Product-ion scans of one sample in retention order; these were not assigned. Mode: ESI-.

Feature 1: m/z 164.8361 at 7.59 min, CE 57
77.040 4
121.029 100
164.836 18

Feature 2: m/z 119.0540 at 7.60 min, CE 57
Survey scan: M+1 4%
59.299 67
71.727 68
76.433 82
94.429 68
98.551 71
104.919 74
119.053 100

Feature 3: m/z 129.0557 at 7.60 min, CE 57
70.326 100

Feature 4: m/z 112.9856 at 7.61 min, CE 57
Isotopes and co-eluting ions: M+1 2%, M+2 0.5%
68.996 100

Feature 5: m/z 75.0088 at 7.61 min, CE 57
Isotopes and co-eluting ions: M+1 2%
57.075 6
75.009 100

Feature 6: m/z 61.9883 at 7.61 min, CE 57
61.988 100

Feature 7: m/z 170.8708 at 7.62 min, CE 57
125.873 6
126.881 100

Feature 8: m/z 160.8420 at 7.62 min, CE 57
51.595 3
53.784 3
63.273 3
74.306 4
103.253 4
117.168 3
120.419 3
144.563 4
160.842 100

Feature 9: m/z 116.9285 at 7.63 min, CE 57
73.030 8
99.926 74
116.928 100

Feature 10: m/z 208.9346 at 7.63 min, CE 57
75.286 100
102.367 96
154.947 84
170.087 98

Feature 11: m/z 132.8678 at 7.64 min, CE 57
52.239 1
64.383 1
66.379 1
70.070 1
108.968 1
121.579 1
127.245 1
132.868 100

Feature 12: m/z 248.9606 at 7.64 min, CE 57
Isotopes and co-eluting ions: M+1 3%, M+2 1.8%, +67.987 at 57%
92.920 4
112.986 100
136.910 5

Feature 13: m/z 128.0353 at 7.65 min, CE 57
56.122 52
128.035 100

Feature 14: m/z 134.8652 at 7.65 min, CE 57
66.272 1
69.710 2
78.436 1
118.443 2
134.865 100

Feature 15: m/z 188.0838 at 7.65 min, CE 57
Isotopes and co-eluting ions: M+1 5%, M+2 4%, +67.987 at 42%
63.962 63
80.998 20
82.005 100
188.084 11

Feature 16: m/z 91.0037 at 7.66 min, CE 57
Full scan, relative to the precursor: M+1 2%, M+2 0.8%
50.440 100
69.929 100

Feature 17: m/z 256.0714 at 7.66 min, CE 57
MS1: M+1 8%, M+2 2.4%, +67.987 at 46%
63.962 80
80.998 18
82.005 100
188.084 94
256.070 6

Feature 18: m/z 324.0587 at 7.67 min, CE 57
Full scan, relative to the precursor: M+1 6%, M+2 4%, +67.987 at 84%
63.962 77
80.999 10
82.005 100
91.901 8
156.871 8
188.084 83
218.034 25
256.072 64
302.697 11

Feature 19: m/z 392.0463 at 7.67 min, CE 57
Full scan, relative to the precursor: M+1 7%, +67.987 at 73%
58.925 6
60.045 7
63.962 77
76.026 7
79.992 8
80.999 13
82.005 100
112.986 13
160.994 6
176.999 7
188.084 54
256.072 70
360.736 7

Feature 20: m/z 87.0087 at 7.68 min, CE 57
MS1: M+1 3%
87.009 100

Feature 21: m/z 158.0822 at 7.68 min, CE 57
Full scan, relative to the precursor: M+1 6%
95.243 18
158.083 100

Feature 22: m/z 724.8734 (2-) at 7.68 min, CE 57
112.986 100
180.973 13
248.960 46
316.948 64
384.935 30
452.921 11
520.905 6

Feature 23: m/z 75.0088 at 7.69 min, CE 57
50.379 5
51.945 6
69.165 6
72.993 7
75.009 100

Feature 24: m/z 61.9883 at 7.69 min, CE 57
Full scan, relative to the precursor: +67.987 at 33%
60.345 1
61.988 100

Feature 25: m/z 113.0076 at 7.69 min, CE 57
68.996 100

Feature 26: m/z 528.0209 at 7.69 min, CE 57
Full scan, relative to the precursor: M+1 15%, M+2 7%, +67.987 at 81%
63.962 61
80.999 18
82.005 86
112.986 55
116.135 12
188.084 53
197.008 13
256.071 100

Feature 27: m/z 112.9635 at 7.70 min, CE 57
68.996 100

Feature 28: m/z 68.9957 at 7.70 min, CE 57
68.996 100

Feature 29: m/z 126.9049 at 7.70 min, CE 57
64.953 3
107.095 3
109.951 3
126.905 100

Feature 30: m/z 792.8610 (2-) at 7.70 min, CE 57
112.986 100
134.756 5
180.973 10
248.961 35
316.948 45
384.935 39
452.925 18
520.908 8
1555.076 4

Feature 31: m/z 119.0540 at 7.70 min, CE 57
61.120 62
110.199 67
119.054 100

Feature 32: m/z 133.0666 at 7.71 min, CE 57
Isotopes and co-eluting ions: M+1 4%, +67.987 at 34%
52.603 10
59.563 11
61.537 10
69.470 10
97.102 12
133.067 100

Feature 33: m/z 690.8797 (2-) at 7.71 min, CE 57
101.003 8
112.986 100
116.732 7
180.973 17
220.337 7
240.399 10
248.961 54
316.948 33
384.936 24
426.405 10
452.923 13
487.382 8
520.913 17
556.583 8
570.845 10
588.895 9

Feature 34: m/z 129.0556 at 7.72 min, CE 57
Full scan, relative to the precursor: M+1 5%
58.418 99
62.631 94
68.759 97
72.749 98
93.592 100

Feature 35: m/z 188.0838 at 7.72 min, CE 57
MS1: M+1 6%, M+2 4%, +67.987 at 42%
63.962 64
80.999 21
82.005 100
188.084 16

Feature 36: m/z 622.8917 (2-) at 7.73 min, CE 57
112.985 100
151.707 25
173.579 26
248.961 41
266.843 27

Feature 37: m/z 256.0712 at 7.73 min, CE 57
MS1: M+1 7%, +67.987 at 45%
63.962 81
80.999 17
82.005 85
188.084 100
256.071 7

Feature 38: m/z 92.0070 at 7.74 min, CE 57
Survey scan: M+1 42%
74.372 100

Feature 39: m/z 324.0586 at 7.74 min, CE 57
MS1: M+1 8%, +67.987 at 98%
63.962 92
65.933 17
80.999 17
82.005 100
115.973 16
142.058 16
188.084 96
218.031 30
256.071 75

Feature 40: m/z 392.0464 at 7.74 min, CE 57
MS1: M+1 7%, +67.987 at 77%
63.962 67
71.087 12
80.998 25
82.005 100
101.928 12
188.084 78
256.072 97

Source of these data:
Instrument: Thermo Q Exactive HF hybrid Orbitrap
This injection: run type: blank
Project: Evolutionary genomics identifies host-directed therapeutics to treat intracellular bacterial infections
